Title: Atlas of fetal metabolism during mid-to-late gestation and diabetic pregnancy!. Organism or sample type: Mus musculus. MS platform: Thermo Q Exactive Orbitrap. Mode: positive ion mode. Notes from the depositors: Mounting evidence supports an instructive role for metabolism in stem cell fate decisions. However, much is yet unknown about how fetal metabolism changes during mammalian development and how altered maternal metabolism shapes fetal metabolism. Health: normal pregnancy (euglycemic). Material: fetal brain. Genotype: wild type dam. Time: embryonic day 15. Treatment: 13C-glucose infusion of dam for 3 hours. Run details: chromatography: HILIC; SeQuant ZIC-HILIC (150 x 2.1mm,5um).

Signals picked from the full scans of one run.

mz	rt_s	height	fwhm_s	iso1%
275.051	496	1.0e5	18	-
306.057	496	8.4e4	15	-
250.092	496	8.1e4	22	-
156.055	496	7.6e4	22	-
264.038	496	5.6e4	18	-
250.050	496	5.5e4	46	-
248.052	496	5.1e4	15	-
193.057	496	4.5e4	15	-
308.063	496	3.7e4	12	-
249.062	496	3.2e4	18	-
432.235	496	3.1e4	34	-
101.071	496	2.7e4	198	-
195.002	499	1.6e5	15	-
112.050	499	1.6e5	18	-
282.117	499	1.5e5	21	-
661.125	499	9.9e4	12	-
164.055	499	6.7e4	21	-
360.058	499	6.4e4	12	-
359.095	499	5.2e4	15	-
284.051	499	5.0e4	18	-
560.075	499	3.6e4	15	-
140.010	499	3.0e4	15	-
248.169	499	2.9e4	129	-
165.112	499	2.2e4	40	-
263.086	499	2.2e4	15	-
161.091	499	1.8e4	12	-
356.085	502	2.4e5	18	18
431.070	502	1.5e5	15	-
212.083	502	1.3e5	18	-
152.047	502	1.0e5	935	-
360.148	502	9.1e4	28	-
263.048	502	7.8e4	28	-
349.116	502	7.3e4	56	-
264.046	502	6.8e4	49	-
156.069	502	5.1e4	28	-
310.111	502	4.0e4	21	-
734.565	502	4.0e4	34	-
83.061	502	2.5e4	103	-
189.113	502	2.1e4	120	-
190.106	505	2.1e5	348	-
